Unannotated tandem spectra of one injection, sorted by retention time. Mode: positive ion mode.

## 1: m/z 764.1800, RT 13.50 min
729.074 100
713.040 33
728.441 19
746.397 10
679.204 8
712.416 7
727.454 5

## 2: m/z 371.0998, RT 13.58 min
285.009 100
355.069 89
266.998 61
281.051 11
149.045 6
299.061 6

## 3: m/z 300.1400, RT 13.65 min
283.108 100
282.235 54
257.987 18
196.904 17
264.272 15
240.130 8
123.056 7
194.052 7
214.863 7
273.730 7

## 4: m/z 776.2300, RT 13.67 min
355.069 100
341.017 36
281.051 32
285.009 23
359.028 23
223.063 22
299.061 21
266.998 13
429.087 12
149.044 12

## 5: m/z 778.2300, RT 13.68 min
742.999 100
505.017 34
504.091 18
447.103 15
431.062 15
373.022 13
371.029 13
503.096 12
429.099 12
281.047 12

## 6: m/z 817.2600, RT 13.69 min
799.576 100
800.721 27
757.373 23
356.003 23
733.062 20
749.005 14
732.345 12
715.363 12
591.525 11
491.448 9

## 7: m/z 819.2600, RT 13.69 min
734.123 100
731.658 63
735.332 62
802.772 58
758.768 52
703.693 45
784.268 43
624.919 36
579.483 35
759.752 35

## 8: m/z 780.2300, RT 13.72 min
744.961 100
505.083 20
507.096 17
506.097 16
447.120 12
431.081 11
357.163 11
373.121 10
448.098 9
449.109 8

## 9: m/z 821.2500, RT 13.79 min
685.060 100
736.178 95
803.360 66
736.963 53
375.241 39
583.301 38
459.180 31
777.520 29
371.251 29
727.362 28

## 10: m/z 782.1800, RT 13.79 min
747.116 100
697.086 27
507.144 26
764.424 23
745.893 21

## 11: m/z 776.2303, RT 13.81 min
355.069 100
281.051 37
341.017 34
285.009 29
359.029 23
299.062 20
223.063 19
266.999 17
429.088 13
149.044 10

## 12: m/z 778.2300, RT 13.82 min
743.090 100
505.076 34
431.082 21
502.988 20
371.119 17
373.141 16
504.196 14
281.049 12
447.155 12
355.119 12

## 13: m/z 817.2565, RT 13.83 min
799.648 100
800.494 68
626.357 47
696.300 40
798.809 37
601.387 35
732.379 35
415.156 34
649.495 33
371.127 27

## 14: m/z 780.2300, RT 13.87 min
745.050 100
744.263 31
506.948 22
373.034 22
430.953 21
504.969 19
743.335 13
447.327 12
763.453 12
503.132 11

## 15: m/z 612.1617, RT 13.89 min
149.045 100
355.069 99
281.051 81
223.063 56
299.061 56
400.984 43
475.002 36
147.065 35
225.042 15
341.017 15

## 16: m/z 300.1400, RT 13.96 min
283.147 100
282.200 59
241.078 29
270.895 25
258.087 21
243.130 17
212.038 15
239.969 14
253.169 13
97.029 11

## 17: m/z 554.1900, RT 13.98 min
357.065 100
223.064 50
466.150 43
355.275 37
250.760 36
278.948 34
93.035 33
94.098 33
192.795 32
262.842 32

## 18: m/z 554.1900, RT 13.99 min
373.062 100
447.051 55
371.096 35
372.064 23
446.181 12
537.428 11
445.061 9
536.320 6

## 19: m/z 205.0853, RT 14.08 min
205.086 100
205.122 57
205.159 38
205.195 23
205.052 14
204.940 7

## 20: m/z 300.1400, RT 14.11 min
283.293 100
282.174 84
212.143 33
223.203 24
137.071 23
207.217 23
265.282 16
225.266 14
273.213 13
241.232 12

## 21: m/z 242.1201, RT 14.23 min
181.889 100
224.245 88
225.190 71
200.063 51
169.097 27
183.072 25
106.124 17
168.169 17
123.010 15
154.974 14

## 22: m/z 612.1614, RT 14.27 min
355.069 100
281.051 70
223.063 64
299.061 39
225.043 20
357.146 15
297.081 9
207.031 8
285.009 6
300.832 6

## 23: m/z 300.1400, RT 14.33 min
282.162 100
283.112 53
256.309 31
211.163 14
240.214 12
168.004 12
144.056 11
258.038 11
142.016 10
165.037 10

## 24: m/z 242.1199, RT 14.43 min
182.124 100
224.172 78
225.071 39
200.115 31
169.016 24
183.232 21
206.203 17
81.114 14
166.209 11
207.189 10

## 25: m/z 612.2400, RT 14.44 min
521.071 100
595.284 66
526.960 47
594.561 24
520.247 21
593.885 20
357.058 19
355.074 15
563.072 14
527.884 14

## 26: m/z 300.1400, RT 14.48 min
283.157 100
282.354 64
254.103 22
240.199 19
212.208 17
127.109 12
258.175 12
144.096 10
202.069 10
181.111 9

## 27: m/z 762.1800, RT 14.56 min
745.068 100
744.176 21
654.970 18
727.122 15
743.152 5
711.092 4
622.977 4

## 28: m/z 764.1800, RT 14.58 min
746.936 100
729.161 15
656.998 13
745.628 11
712.964 8
747.667 7
625.099 5

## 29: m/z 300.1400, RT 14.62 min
283.091 100
282.159 62
240.196 34
254.283 18
168.081 15
258.177 13
242.072 12
200.059 12
264.034 11
226.181 10

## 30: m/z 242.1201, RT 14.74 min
224.097 100
181.946 74
225.262 43
200.200 21
182.924 11
156.163 11
128.123 9
206.166 8
214.197 7
184.049 6

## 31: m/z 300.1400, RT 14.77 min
283.189 100
282.167 63
240.153 12
198.146 11
244.051 10
212.267 10
151.178 9
184.844 9
242.012 8
172.147 7

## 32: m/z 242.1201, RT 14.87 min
224.182 100
182.071 92
225.132 68
200.004 45
183.132 42
197.127 28
206.021 23
196.157 23
123.059 21
81.056 21

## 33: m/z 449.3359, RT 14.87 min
328.833 100
109.101 17
137.131 16
383.721 14
431.341 14
226.074 14
180.880 10
281.786 10
200.912 10
129.158 10

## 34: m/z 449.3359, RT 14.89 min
431.345 100
389.381 21
440.479 20
391.349 20
432.356 18
361.383 18
413.399 9
405.246 9
421.292 8
363.988 7

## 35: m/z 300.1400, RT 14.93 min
283.246 100
282.186 83
272.129 28
170.106 25
163.021 21
266.251 20
254.307 18
223.246 17
168.870 16
209.094 13

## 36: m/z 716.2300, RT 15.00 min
355.069 100
237.079 51
341.017 38
429.088 29
359.028 20
281.051 19
371.100 15
223.064 12
299.061 12
285.009 11

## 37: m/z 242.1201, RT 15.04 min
224.208 100
182.142 78
225.255 50
196.213 42
197.234 26
139.072 20
195.104 17
155.101 13
184.089 13
183.138 13

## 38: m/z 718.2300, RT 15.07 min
669.101 100
431.093 90
683.217 52
447.081 44
429.009 44
430.057 37
668.387 29
373.123 26
446.073 21
357.029 21

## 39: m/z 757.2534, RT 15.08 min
672.221 100
739.169 99
739.987 85
697.324 69
671.404 34
695.791 34
669.576 29
583.236 29
694.289 28
411.208 26

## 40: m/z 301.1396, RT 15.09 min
240.197 100
282.932 10
283.988 8
259.163 8
245.118 7
193.010 7
255.107 6

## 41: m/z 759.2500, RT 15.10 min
740.869 100
699.039 71
741.721 65
673.973 51
699.800 44
728.967 43
281.072 42
503.994 40
282.013 32
717.344 26

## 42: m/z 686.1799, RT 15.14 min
669.444 100
668.471 40
601.140 26
667.631 16
431.126 14
371.257 12
650.505 10
622.787 8
430.142 7
571.415 7

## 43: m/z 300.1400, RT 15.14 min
283.172 100
282.207 69
258.141 29
200.159 17
112.085 15
198.193 14
254.204 12
240.043 11
214.889 11
255.196 11

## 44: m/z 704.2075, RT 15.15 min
355.069 100
223.064 33
281.051 31
285.009 25
341.017 24
299.061 18
266.999 16
359.028 16
225.043 12
671.384 9

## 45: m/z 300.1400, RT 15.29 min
282.275 100
283.080 84
226.202 23
236.069 22
153.110 22
254.285 17
257.077 15
197.230 13
271.180 12
167.982 12

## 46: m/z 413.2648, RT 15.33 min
301.070 100
395.108 15
302.122 9
171.017 5
353.057 4

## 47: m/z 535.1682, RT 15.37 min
371.162 100
255.119 23
107.968 19
97.924 15
275.165 14
166.101 14
298.340 14
135.018 14
137.169 14
507.027 13

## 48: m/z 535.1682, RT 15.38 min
517.199 100
526.800 33
518.207 16
475.384 13
371.098 12
499.520 11
477.360 10
461.290 10
476.438 9
474.652 9

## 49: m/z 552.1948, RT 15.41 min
535.434 100
534.528 64
533.524 45
327.152 45
239.223 31
517.567 26
496.158 19
493.668 18
466.956 18
419.347 17

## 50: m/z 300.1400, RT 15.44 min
282.019 100
283.300 93
241.071 25
132.919 22
140.175 20
264.318 20
174.170 18
259.014 17
227.071 17
258.106 16

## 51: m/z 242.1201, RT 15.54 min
224.097 100
181.945 67
183.090 37
225.115 28
206.188 23
200.085 21
196.208 16
169.114 13
125.900 9
170.061 7

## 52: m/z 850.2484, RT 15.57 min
355.069 100
341.017 38
281.050 25
285.009 24
359.029 22
223.063 17
266.999 15
299.062 15
149.044 14
429.094 12

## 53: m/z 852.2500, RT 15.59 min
817.012 100
355.024 32
357.068 23
356.098 13
447.065 13
371.091 12
445.056 10
505.115 9
373.153 9
431.151 8

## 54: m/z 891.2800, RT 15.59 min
806.465 100
805.654 96
832.926 90
873.553 89
417.469 50
269.161 46
765.358 45
831.551 43
325.089 40
872.504 39

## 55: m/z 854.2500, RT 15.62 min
819.009 100
357.081 34
356.054 16
355.046 11
358.117 10
359.088 8
447.178 7
817.415 7
507.002 7
280.947 7

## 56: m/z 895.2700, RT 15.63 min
810.340 100
759.264 43
821.353 41
808.011 24
876.751 21
719.214 21
837.457 20
794.825 19
878.597 19
681.508 18

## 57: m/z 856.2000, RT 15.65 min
821.162 100
771.029 28

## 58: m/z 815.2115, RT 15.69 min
796.567 100
797.565 34
426.716 28
494.848 25
125.099 24
164.047 23
309.995 23
308.062 22
727.188 21
125.131 21

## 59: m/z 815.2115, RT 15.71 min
796.573 100
797.641 88
755.370 39
730.076 37
679.064 25
730.872 25
757.328 24
753.802 16
711.462 13
495.182 12

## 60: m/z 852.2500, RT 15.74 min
817.269 100
355.173 36
357.079 27
816.193 19
356.254 17
431.071 13
445.060 11
447.250 9
504.089 8
281.202 8

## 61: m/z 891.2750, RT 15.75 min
873.613 100
831.431 49
761.543 46
755.370 46
882.201 37
391.264 35
870.832 34
325.163 32
590.287 32
534.983 27

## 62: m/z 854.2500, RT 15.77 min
819.225 100
357.029 54
818.466 52
355.029 30
356.263 20
837.479 17
581.077 15
431.136 14
836.771 14
359.054 14

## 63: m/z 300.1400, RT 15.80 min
282.088 100
283.173 78
240.001 46
245.141 37
254.298 28
241.022 24
238.108 20
255.234 19
237.011 15
214.983 15

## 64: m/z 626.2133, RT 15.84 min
328.834 100
371.162 85
300.834 47
283.261 38
318.843 28
306.852 17
228.778 12
332.661 11
238.283 11
594.911 11

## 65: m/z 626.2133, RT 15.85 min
519.002 100
445.045 39
280.995 31
541.012 21
609.271 18
608.541 17
297.082 14
607.720 12
428.936 11
312.891 9

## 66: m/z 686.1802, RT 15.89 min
355.069 100
223.063 54
281.051 50
299.061 33
429.088 17
225.043 17
285.009 16
341.017 14
266.998 10
359.028 9

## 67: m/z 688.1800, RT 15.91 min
357.067 100
355.069 87
223.064 80
281.051 68
356.070 46
283.048 36
299.061 33
225.055 24
225.048 24
431.086 23

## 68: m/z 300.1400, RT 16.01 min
282.159 100
283.026 76
241.060 33
212.035 29
240.050 24
218.041 22
258.169 19
223.002 18
127.946 16
159.062 14

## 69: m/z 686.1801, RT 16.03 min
355.069 100
223.063 60
281.051 58
299.061 35
225.043 18
429.088 17
285.009 16
341.017 13
266.999 10
207.032 8

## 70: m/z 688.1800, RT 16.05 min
357.067 100
355.070 90
223.063 74
281.050 60
299.060 43
356.071 35
225.055 35
283.048 34
301.059 33
431.086 24

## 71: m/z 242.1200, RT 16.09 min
224.102 100
182.149 89
225.175 57
199.858 34
168.178 28
98.089 25
169.030 24
183.176 20
223.158 15
197.080 14

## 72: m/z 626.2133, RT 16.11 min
355.069 100
223.063 37
281.051 31
285.009 20
341.017 20
299.061 19
266.998 13
359.028 12
225.042 9
429.087 8

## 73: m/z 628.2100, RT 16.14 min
357.067 100
355.069 66
223.064 41
356.070 40
281.051 29
283.048 26
343.014 22
285.009 19
225.056 18
301.060 16

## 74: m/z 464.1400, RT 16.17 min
343.015 100
361.025 73
431.087 27
149.045 24
342.018 20
341.019 17
359.028 13
151.042 8
360.028 8
147.065 6

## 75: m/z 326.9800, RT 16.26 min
326.984 100
310.964 1
215.070 1
311.960 1

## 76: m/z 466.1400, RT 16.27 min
345.012 100
363.024 68
343.014 60
433.088 38
361.028 28
341.013 27
181.920 25
158.806 21
344.015 20
299.941 20

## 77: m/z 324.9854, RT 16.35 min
307.177 100
306.203 35
293.114 17
123.047 16
279.193 15
267.166 10
209.132 9
237.123 9
283.298 9
308.120 9

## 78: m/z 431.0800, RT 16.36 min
343.015 100
361.025 67
149.044 29
341.017 18
98.984 17
342.017 14
147.065 11
359.027 10
431.086 10
151.041 9

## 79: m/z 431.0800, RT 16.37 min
342.923 100
340.959 17
360.835 16
341.962 12
413.164 8
320.923 5
311.239 5
343.882 4

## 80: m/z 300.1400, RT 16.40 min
283.247 100
240.233 39
282.205 21
205.109 17
223.103 16
199.095 15
237.211 13
114.088 12
139.942 9
284.124 8

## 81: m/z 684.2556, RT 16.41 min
355.069 100
569.400 38
285.008 23
341.018 20
281.050 20
359.028 19
221.083 17
133.086 15
299.062 14
266.998 11

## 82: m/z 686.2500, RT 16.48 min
595.084 100
357.036 34
355.051 27
594.290 21
356.097 14
669.342 14
373.072 12
447.165 9
371.140 7
579.229 7

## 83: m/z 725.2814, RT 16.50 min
636.956 100
707.540 95
640.049 52
665.305 44
641.015 42
708.423 41
639.255 38
563.061 38
221.040 36
706.468 27

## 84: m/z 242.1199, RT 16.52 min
224.152 100
182.157 60
225.163 49
200.119 39
184.092 17
206.099 15
81.030 12
183.167 12
164.921 12
213.213 11

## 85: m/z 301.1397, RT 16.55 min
301.137 100
240.275 49
283.213 12
245.120 5
225.250 4
212.985 3
282.227 3
227.157 3
241.878 3
132.963 3

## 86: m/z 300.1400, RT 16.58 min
283.044 100
240.062 53
282.072 30
241.150 29
245.049 28
168.091 25
264.228 23
237.297 19
123.024 17
254.251 16

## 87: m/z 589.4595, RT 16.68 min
571.442 100
531.461 26
501.535 22
529.338 22
505.148 17
572.504 16
504.195 16
371.270 12
545.453 10
459.364 10

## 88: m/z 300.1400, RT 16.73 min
283.198 100
282.211 86
241.144 37
180.056 24
121.135 19
215.155 16
281.135 15
264.040 10
86.090 9
211.955 8

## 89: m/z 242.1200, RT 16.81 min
224.124 100
182.084 73
225.234 54
200.082 50
206.196 34
183.164 29
196.134 23
169.101 19
154.082 16
205.131 11

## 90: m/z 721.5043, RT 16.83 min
703.590 100
661.203 90
636.981 51
591.191 42
636.341 39
702.563 33
704.594 27
663.296 26
685.681 25
665.414 25

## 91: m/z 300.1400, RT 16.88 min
283.171 100
282.120 48
241.144 23
242.064 18
168.058 14
271.096 13
136.970 13
231.128 12
155.958 12
195.232 12

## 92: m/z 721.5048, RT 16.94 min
605.374 100
661.436 80
549.311 70
493.247 31
371.165 20
657.717 11
463.088 9
400.045 9
197.076 9
461.020 8

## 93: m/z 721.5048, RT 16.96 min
661.335 100
702.906 19
703.705 10
704.537 9
636.173 9
665.329 8
636.888 5
663.417 5
591.372 5
605.489 4

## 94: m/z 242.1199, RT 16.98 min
182.176 100
224.284 80
225.241 51
200.117 35
196.217 23
138.104 16
165.144 14
199.009 14
136.034 13
112.041 12

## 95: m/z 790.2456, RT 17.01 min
355.069 100
237.079 74
341.017 44
281.051 39
359.028 30
285.009 26
299.061 24
149.045 17
266.999 17
429.088 13

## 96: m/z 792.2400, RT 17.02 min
743.052 100
504.982 78
757.064 47
742.309 41
430.957 35
503.033 33
504.025 30
428.968 25
280.977 21
356.946 20

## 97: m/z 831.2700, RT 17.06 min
813.587 100
746.182 67
812.676 63
771.711 37
768.380 35
770.920 32
745.166 32
701.609 30
787.973 21
699.547 20

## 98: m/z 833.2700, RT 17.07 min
815.507 100
816.442 82
748.023 57
814.640 53
355.100 26
745.390 26
775.454 22
356.121 19
661.416 17
748.930 15

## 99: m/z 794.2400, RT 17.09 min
745.043 100
506.987 43
505.060 40
759.236 28
431.000 26
506.090 24
744.169 16
758.568 16
373.039 14
447.012 13

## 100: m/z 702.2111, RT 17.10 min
133.086 100
227.201 59
177.113 42
298.114 24
377.926 21
667.666 20
92.111 20
131.078 20
440.721 20
540.299 18

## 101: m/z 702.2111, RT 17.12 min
685.520 100
684.689 60
683.548 56
503.367 51
617.148 27
642.231 18
643.407 14
565.934 12
641.261 10
639.710 9

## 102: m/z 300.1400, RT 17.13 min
283.174 100
282.115 53
152.073 20
258.165 19
264.224 19
254.167 18
221.134 17
241.193 9
244.217 9
259.104 8

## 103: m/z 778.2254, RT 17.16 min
355.069 100
281.051 39
341.016 37
359.027 26
285.010 25
223.063 23
299.061 21
266.998 17
225.043 10
429.087 8

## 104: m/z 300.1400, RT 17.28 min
283.163 100
282.158 36
194.113 14
169.040 12
125.010 9
222.029 9
215.133 9
212.119 9
182.164 8
211.173 7

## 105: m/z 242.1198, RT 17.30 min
224.203 100
182.161 89
225.206 37
206.101 34
196.241 19
200.234 18
169.142 17
214.119 11
164.046 10
136.104 10

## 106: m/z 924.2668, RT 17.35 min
355.069 100
341.017 44
359.028 35
281.051 34
285.009 33
299.061 24
266.998 22
149.044 14
225.042 12
223.063 11

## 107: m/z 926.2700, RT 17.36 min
355.069 100
357.066 53
341.017 50
356.069 45
285.008 42
281.050 33
359.028 32
266.999 24
299.060 23
343.015 21

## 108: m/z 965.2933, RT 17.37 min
947.667 100
879.722 46
948.645 28
829.180 26
946.696 21
313.301 13
904.597 12
905.522 10
880.700 10
520.954 10

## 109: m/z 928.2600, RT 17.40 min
893.057 100
431.018 35
432.107 24
430.149 24
357.058 21
433.102 19
355.025 18
892.034 16
356.037 15
429.056 14

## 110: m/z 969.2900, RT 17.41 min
951.729 100
884.632 79
924.474 76
832.925 68
656.470 65
959.987 59
823.664 37
834.059 34
515.804 28
906.565 25

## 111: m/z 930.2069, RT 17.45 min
896.059 100
912.602 73

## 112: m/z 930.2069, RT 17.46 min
930.195 100
895.222 5
432.113 2
431.046 2
433.075 2
894.577 1
357.026 1
911.775 1
430.045 1
375.189 1

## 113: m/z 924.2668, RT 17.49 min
355.069 100
341.017 48
285.009 34
281.050 33
359.027 32
266.999 22
299.060 18
149.045 16
223.065 14
225.042 13

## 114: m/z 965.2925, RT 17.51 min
947.857 100
948.869 51
922.923 46
946.709 45
956.704 35
880.735 29
939.206 29
825.593 28
834.764 27
905.187 21

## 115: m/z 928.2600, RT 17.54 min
893.258 100
431.080 43
892.546 27
430.059 22
432.166 20
356.997 20
373.130 15
433.102 14
356.081 13
355.020 12

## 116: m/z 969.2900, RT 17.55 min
884.053 100
911.366 50
743.699 38
833.869 29
885.040 29
712.279 28
680.028 28
397.214 28
886.852 26
745.268 22

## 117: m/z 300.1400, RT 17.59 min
282.194 100
283.201 96
264.099 41
240.202 21
254.197 21
226.237 20
171.170 18
167.169 15
200.134 14
216.020 14

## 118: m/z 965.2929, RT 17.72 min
947.654 100
946.855 56
948.599 47
880.519 21
879.667 19
877.729 15
631.367 14
905.148 13
935.889 13
921.737 13

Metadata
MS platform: LTQ Velos ETD
Run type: blank
Method: LC-MS/MS lipidomics, positive mode
Dataset: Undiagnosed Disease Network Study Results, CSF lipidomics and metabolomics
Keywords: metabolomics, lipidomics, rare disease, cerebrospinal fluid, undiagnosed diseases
